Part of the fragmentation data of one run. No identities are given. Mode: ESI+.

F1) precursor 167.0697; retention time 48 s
104.9971:12 105.0220:10 162.0105:35 167.0660:100

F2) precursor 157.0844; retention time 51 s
97.1021:8 121.1100:6 139.0801:6 145.9464:6 146.9614:4 157.0847:100

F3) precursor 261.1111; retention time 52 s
149.0611:9 178.9437:12 182.1087:10 225.1138:10 261.1150:100

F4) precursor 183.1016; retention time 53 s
97.0626:11 99.0851:4 131.9817:9 141.9543:11 157.1275:11 159.9651:36 165.0674:5 170.0565:12 177.9520:8 183.0999:100

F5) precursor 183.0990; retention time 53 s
89.9375:37 97.9717:31 101.9835:41 137.0212:18 159.9386:100 159.9765:58 164.0764:39 165.0450:25 165.0929:81

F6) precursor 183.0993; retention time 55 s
141.9600:9 159.9736:10 160.8791:7 183.0992:100

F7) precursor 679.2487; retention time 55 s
337.0312:4 337.1036:57 338.0928:6 365.1358:100 366.0638:4 366.1415:22 367.1487:6

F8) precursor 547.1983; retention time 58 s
208.9273:4 230.9370:4 233.0614:5 301.1356:4 337.0032:6 337.0475:11 337.1064:100 338.0507:6 338.1082:24 366.1538:4 525.1238:4

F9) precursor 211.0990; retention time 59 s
104.9194:22 105.0276:5 109.0875:11 121.0687:17 125.0606:13 149.0611:100 150.0644:5 150.9970:17 153.0233:13 153.0541:13 185.8013:18 195.0693:10 197.0185:5

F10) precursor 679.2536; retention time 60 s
337.0453:6 337.1014:55 338.0598:3 338.1106:11 365.1380:100 366.1371:14

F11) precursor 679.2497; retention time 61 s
337.0305:4 337.1020:47 338.1041:5 364.9387:3 365.0642:9 365.1389:100 366.1391:33

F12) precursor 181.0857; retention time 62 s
105.0335:54 135.0797:70 139.9585:35 157.9720:47 159.9481:88 159.9694:100

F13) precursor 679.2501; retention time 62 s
337.1083:40 338.1057:7 339.1098:4 365.1382:100 366.1402:14

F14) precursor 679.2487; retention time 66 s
337.1042:32 338.0792:5 338.1118:15 365.0504:7 365.1375:100 366.0881:7 366.1383:23

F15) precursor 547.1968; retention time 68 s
186.0779:4 233.0746:15 336.9919:3 337.1052:100 338.1102:20 339.0937:5 339.2262:5 365.1227:8 500.2811:3

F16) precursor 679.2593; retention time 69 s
337.1074:53 338.1090:10 365.0439:6 365.0778:8 365.1367:100 366.1481:23

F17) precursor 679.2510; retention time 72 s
337.0229:4 337.1063:61 338.1102:8 365.0695:6 365.1379:100 366.1307:18

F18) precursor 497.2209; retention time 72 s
175.0217:8 183.1012:8 223.0735:5 228.9925:6 255.1230:8 279.0981:5 337.0113:6 337.1024:100 338.0856:11 338.1153:23 338.9366:8 339.1173:12 341.0829:5 457.1147:5

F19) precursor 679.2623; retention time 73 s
337.0472:11 337.1058:59 338.1130:9 364.9953:5 365.1351:100 366.1366:19 367.1488:8

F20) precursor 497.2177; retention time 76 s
211.0229:4 337.1071:100 338.0574:6 338.1092:22 339.1015:8 361.1453:3 365.1306:11

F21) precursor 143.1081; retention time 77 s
97.0825:7 98.0703:6 98.1087:6 107.0818:8 120.0191:10 125.0918:36 143.1101:100

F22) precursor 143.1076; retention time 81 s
125.0842:15 125.1007:8 143.1096:100

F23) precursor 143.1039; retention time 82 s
83.0792:24 125.0897:49 143.1035:100

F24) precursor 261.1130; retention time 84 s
143.1093:12 172.9838:8 198.9899:11 225.1126:8 261.1110:100

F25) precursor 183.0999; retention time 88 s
82.0774:2 99.0439:7 159.9564:8 167.0717:4 177.9855:7 183.0981:100

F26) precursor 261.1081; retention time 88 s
181.0066:100 182.9902:68 207.1478:67 237.0764:43 239.8932:100 242.2103:51 245.0282:53

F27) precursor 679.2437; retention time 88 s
243.0958:4 337.1030:67 338.1143:7 339.0891:5 365.0198:5 365.0429:5 365.1372:100 366.1391:24

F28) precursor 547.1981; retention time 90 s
232.1475:5 233.0716:7 234.0717:5 235.1209:5 266.9911:6 269.0667:5 291.0625:6 311.2698:4 325.0790:7 337.1008:100 338.0746:11 338.1080:35 355.1970:4 523.2990:5

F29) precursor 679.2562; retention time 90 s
337.0192:5 337.1045:63 338.1090:12 339.1090:6 365.1359:100 366.1404:26 367.1489:4 387.0961:3

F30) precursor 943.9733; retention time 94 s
385.2199:66 401.9603:100 409.0673:55 429.9456:73 453.9662:66 542.9133:63 580.5454:98 635.2164:72 640.0811:53 659.5064:89 687.2016:81 789.8500:86 899.4931:59 922.8958:89

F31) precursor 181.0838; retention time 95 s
105.0322:1 155.0889:6 157.9573:7 159.9512:4 159.9704:13 177.9778:8 178.0318:3 181.0836:100

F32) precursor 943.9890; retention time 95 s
216.0503:4 311.1857:6 341.9403:4 382.0497:4 439.0633:3 480.4850:5 507.0062:4 520.0512:6 565.9893:5 581.1555:8 663.3541:4 790.0079:4 902.0189:4 943.9857:100

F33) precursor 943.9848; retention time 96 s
353.0785:6 366.7601:2 527.9230:8 541.3218:5 565.9530:5 661.1381:4 678.9659:7 703.0705:5 785.0779:7 789.8847:4 791.6145:5 901.9609:6 943.9820:100

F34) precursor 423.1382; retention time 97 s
123.0447:18 139.0387:12 147.0367:19 165.0527:15 167.0633:8 169.0462:8 261.0948:13 268.1746:12 279.1806:7 291.0067:7 291.0923:100 292.0573:10 292.0875:24 293.0965:14

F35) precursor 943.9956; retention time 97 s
267.9976:24 290.0669:38 329.0238:60 504.1249:29 580.8342:43 713.9742:49 760.0515:29 763.1132:21 902.4540:47 941.0237:100

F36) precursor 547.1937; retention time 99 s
178.9958:5 233.0851:10 234.0861:8 235.0919:6 249.0192:9 308.0950:4 337.0465:12 337.1053:100 338.0613:9 338.1095:37 339.1240:9 365.1492:6 407.0503:6 407.1650:6

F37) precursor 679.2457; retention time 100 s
336.9613:3 337.0996:47 338.1107:13 340.1154:4 365.0027:4 365.0419:4 365.1357:100 365.6705:3 366.1389:20

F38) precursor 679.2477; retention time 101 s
337.1064:48 338.1121:8 365.1347:100 366.1391:16 367.1336:3

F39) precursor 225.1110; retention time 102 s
123.1013:9 225.1079:100

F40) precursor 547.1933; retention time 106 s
233.0782:17 267.0499:3 289.1029:3 302.0218:3 337.1035:100 338.1019:20 339.1058:7 371.0749:4

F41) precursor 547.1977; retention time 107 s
233.0589:5 233.0850:15 233.1310:3 313.0699:4 337.0120:4 337.1085:100 338.0882:15 338.1177:18 365.1404:4 371.0987:3 373.8083:4 407.0501:5

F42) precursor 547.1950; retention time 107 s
149.0597:6 233.0807:17 236.0756:3 283.0497:5 337.0598:13 337.1082:100 338.1032:16 339.1289:3 383.0336:4 526.5061:4

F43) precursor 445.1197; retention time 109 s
163.0683:13 182.9970:20 225.0667:18 233.0689:12 234.0761:15 237.0322:9 261.1055:13 296.9951:16 302.1612:17 331.2138:10 333.0731:11 417.1186:14 443.2807:11 445.1201:100

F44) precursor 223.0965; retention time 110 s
125.0652:3 188.1259:3 207.1331:4 215.0352:4 223.0958:100

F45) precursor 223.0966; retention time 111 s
97.1002:2 165.1657:5 169.0700:6 187.1571:5 195.1067:5 202.1377:5 205.1127:2 207.0697:2 223.0949:100

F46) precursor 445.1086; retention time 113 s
171.0453:100 179.0734:80 223.0975:65 225.0756:67 231.0465:56 233.0679:80 233.0838:88 277.0488:76 313.0820:57 321.2008:78 333.1107:61 337.0917:56 412.7877:65 443.1356:74

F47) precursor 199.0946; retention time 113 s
91.0224:37 99.0423:48 155.0890:37 177.0177:19 181.0884:100 182.0905:26

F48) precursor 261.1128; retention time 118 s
119.0674:11 178.0958:10 207.1249:11 217.0858:9 245.2245:8 248.1519:16 256.9520:10 261.1149:100

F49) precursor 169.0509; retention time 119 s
109.0239:20 110.0260:7 123.0486:12 124.0129:12 126.0139:8 141.0525:14 156.0354:8 169.0524:100

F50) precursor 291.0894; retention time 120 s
123.0451:41 137.0589:14 139.0410:79 140.0434:29 140.9243:13 161.0572:12 165.0281:14 165.0505:40 169.0404:10 180.0675:11 207.0648:20 208.0401:11 238.9320:11 291.0905:100

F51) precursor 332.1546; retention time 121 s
105.0361:31 105.0713:7 139.0475:5 149.0608:100 150.0634:11 197.0758:4 215.0240:5 221.0215:7 221.1595:5 235.0422:11 246.9559:4 291.0868:5 315.0616:7 315.1304:9

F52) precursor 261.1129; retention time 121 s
123.1241:7 146.0490:12 146.0857:11 197.1048:9 259.2373:5 261.1131:100

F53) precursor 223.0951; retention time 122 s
95.0865:5 201.0478:9 202.0657:8 205.1511:7 207.0959:8 223.0987:100

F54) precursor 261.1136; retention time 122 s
97.0946:8 171.1302:9 183.1045:8 191.1092:9 194.1284:5 219.0220:7 242.1570:7 251.0649:6 261.1127:100

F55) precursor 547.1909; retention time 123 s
158.0980:4 217.0155:6 233.0809:23 234.0816:7 235.0981:7 321.1017:5 337.0417:11 337.1075:100 338.1076:21 339.1187:5 366.1324:4 526.0027:6 545.1255:5 545.1688:4

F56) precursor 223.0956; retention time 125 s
109.0922:14 135.0859:8 195.0507:10 207.1222:7 223.0960:100

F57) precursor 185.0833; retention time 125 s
97.0618:100 154.0531:91 159.9696:75 167.0748:95

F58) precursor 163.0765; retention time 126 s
105.0007:68 105.0331:100 117.0968:74 129.0916:94 150.8908:13

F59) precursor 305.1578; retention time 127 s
81.0168:35 123.0415:49 129.0967:44 137.0567:100 138.0606:55 158.0996:33 163.0338:62 183.0760:45 189.0350:43 203.0894:35 209.0597:33 246.0432:38 288.2062:37 289.1135:38

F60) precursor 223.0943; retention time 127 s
85.0581:7 110.0717:6 125.0652:12 165.0752:12 187.1400:13 191.0639:15 199.0240:11 203.0579:14 207.0691:15 223.0980:100

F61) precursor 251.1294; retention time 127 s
109.0958:4 187.0636:10 215.0241:5 215.1342:6 217.0718:3 217.0963:8 217.2009:6 249.0486:7 251.1267:100

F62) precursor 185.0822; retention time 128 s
125.0447:4 125.0598:7 142.0681:5 153.0347:11 153.0596:17 154.0413:2 155.0360:10 167.0585:4 168.0936:6 170.0583:6 179.0055:4 185.0841:100

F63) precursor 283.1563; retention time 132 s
84.9590:17 105.0336:33 125.0998:18 127.1415:16 157.1255:21 161.1356:16 185.1430:15 191.1873:26 197.0929:25 247.2360:17 263.2444:15 265.2367:25 267.1124:30 283.1546:100

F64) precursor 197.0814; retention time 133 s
93.0696:11 113.9656:14 119.0817:9 121.0670:9 125.0595:23 137.1012:16 151.0378:8 152.0438:13 163.0634:11 165.0601:10 179.0784:26 180.1107:10 181.0895:71 197.0836:100

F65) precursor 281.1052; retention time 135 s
145.0192:35 170.0434:43 185.0840:100 214.0472:32 237.0176:42 250.0758:49 251.0919:76 255.0451:32 255.9979:32 259.0565:36 263.0909:55 265.2589:32 268.0814:33 281.1015:54

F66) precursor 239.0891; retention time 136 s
96.0927:8 97.9885:9 109.0656:14 163.0768:43 164.0783:12 181.0721:11 181.1159:3 182.0978:10 221.1223:15 223.1385:6 239.0903:100

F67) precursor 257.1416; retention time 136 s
89.0556:22 99.0484:26 121.1027:21 131.0387:21 133.0679:39 137.0595:88 163.1095:23 165.0919:77 176.0808:19 181.0773:24 183.1003:100 184.1102:21 221.1174:23 239.1220:30

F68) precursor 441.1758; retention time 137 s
99.0804:7 163.0370:5 175.0747:6 233.0595:6 233.0816:10 252.1249:5 259.0863:6 275.0881:5 313.0159:5 337.2079:4 417.2443:5 420.1793:4 421.1631:4 441.1745:100

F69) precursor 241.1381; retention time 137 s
95.0494:81 111.0788:48 117.0947:47 125.0611:57 139.0862:58 143.1053:52 151.1114:62 163.1128:52 167.0654:45 181.0399:55 181.1221:81 217.0089:50 223.1386:100 225.0862:50

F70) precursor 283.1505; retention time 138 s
95.0766:18 107.0886:20 109.1022:20 161.0592:20 163.1598:20 169.1277:17 191.1521:19 238.0410:20 247.1392:19 265.2413:32 266.2513:19 281.1307:31 281.1662:24 283.1525:100

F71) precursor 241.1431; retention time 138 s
105.0382:9 111.0835:7 129.0245:8 181.0496:6 183.1649:7 189.1286:7 195.1819:7 199.0604:10 209.0106:6 222.0751:7 222.1214:7 223.0641:6 225.1387:5 241.1402:100

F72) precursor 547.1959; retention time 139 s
127.0271:5 209.1262:4 225.0773:4 233.0793:16 234.0723:4 237.0804:4 337.0024:7 337.0254:7 337.1043:100 338.1135:31 339.1140:9 365.1327:4 371.0940:4 547.1912:6

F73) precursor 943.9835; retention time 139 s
156.0535:10 248.0187:14 361.0685:16 363.0645:10 425.0775:10 462.1371:10 508.0639:9 522.1533:11 567.0919:10 592.1389:10 603.2090:14 677.0884:10 757.0788:13 943.9889:100

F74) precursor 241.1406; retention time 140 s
105.0290:7 110.1027:7 125.0800:5 127.0439:10 139.0810:11 163.0733:5 165.0587:6 181.0719:7 199.1360:8 207.0327:7 223.1027:5 223.1386:4 238.9672:5 241.1385:100

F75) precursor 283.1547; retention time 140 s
109.1032:20 121.0995:16 129.0939:32 149.1254:12 169.1171:14 177.1639:20 200.1688:14 221.1846:17 241.0130:18 247.2663:17 258.0785:15 259.0302:13 264.1646:14 283.1563:100

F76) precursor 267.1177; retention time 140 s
123.0435:81 149.0606:57 167.0775:97 168.1235:42 207.0205:100 209.0672:51 233.2034:67 249.1109:91 251.2382:100 261.1281:23 265.1225:42

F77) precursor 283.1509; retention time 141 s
105.0361:23 163.1260:11 169.1848:12 171.1039:11 191.1775:12 192.1804:10 244.0500:10 263.1900:11 263.2307:11 265.1394:16 266.0474:13 267.1235:14 281.1349:11 283.1544:100

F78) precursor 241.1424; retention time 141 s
99.0435:9 165.0899:13 177.0533:5 177.0898:10 181.0849:12 183.1041:7 203.0667:11 207.1059:10 223.1415:9 225.1487:12 241.1410:100

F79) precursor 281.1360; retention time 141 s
95.0781:27 97.0598:18 113.1237:22 126.1395:16 167.0492:22 171.1380:38 204.0239:22 205.0412:16 245.1304:16 247.2450:40 262.1319:25 265.1278:23 265.2157:20 281.1347:100

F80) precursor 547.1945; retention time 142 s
149.0221:4 149.0476:4 174.1056:6 231.0639:10 233.0835:13 234.0793:9 236.0685:5 247.0870:4 337.1053:100 337.1593:5 338.1101:29 339.1018:7 339.1263:5 365.1273:8

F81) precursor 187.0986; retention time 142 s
76.0370:21 79.0563:22 81.0673:22 90.9400:11 95.0856:30 105.0678:29 120.0903:17 123.0809:100 141.0925:26 151.0753:34 159.1001:25 169.0832:63 170.0804:10 181.9560:20

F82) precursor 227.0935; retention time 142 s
95.0459:53 99.0499:35 149.0649:59 155.0502:25 155.0719:78 179.0709:34 181.0541:100 181.0962:23 191.1270:56 203.0766:41 209.0813:36 211.1011:41 215.0617:30

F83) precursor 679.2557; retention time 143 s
337.1077:60 338.1085:9 365.1382:100 366.1016:5 366.1434:19 367.1459:3

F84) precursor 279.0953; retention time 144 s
97.0265:7 125.0841:9 155.9979:12 181.0497:9 186.0356:7 191.0829:7 203.9972:8 204.0446:24 213.1045:9 213.1331:8 219.0713:9 245.2305:7 277.2172:11 279.0935:100

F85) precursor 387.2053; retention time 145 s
109.0989:16 139.0727:15 206.0828:16 207.0461:14 207.0987:15 207.1428:83 208.1227:13 226.1513:22 292.1681:16 328.1906:14 365.2455:13 369.2017:13 371.2317:100 385.1961:23

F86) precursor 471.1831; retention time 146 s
153.0868:7 210.0401:7 219.0547:9 235.0498:8 243.0899:7 253.1050:9 259.0735:7 259.0977:11 261.1143:9 264.1328:8 297.9927:8 337.0818:9 469.1367:9 471.1822:100

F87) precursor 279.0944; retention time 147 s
95.0566:18 124.0829:9 167.0610:4 169.1012:9 195.0973:5 204.0505:16 214.9818:8 226.9925:14 233.1288:12 237.1109:15 242.9935:9 251.1119:9 277.1978:12 279.0930:100

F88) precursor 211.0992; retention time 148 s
99.0810:13 105.0306:24 141.0530:10 149.0098:21 149.0620:100 149.0963:16 150.0533:18 151.0334:15 151.0925:17 153.0539:18 176.0889:22 193.0901:14 211.0999:41

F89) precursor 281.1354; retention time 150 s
95.0486:47 95.0844:56 133.1037:55 137.1099:62 165.0366:62 180.0491:50 194.0980:52 241.1147:53 245.1177:46 253.1445:51 263.0550:54 263.2348:60 265.0993:55 265.1257:100

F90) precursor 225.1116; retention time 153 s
135.1216:14 137.1408:14 165.0849:10 167.0954:15 189.0963:11 207.0462:18 208.1474:10 225.1100:100

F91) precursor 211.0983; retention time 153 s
84.0899:20 97.1002:16 105.0318:19 106.0370:21 120.0895:19 147.0801:14 149.0594:64 150.0571:12 161.0933:23 162.0092:18 171.0142:18 193.1087:34 211.1015:100

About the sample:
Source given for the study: environmental samples
Acquired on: maXis
Study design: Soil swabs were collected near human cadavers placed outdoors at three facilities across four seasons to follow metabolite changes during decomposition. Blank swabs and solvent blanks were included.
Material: soil swab near human cadaver
Setting: temperate forest facility
Treatment: cadaver decomposition
Method: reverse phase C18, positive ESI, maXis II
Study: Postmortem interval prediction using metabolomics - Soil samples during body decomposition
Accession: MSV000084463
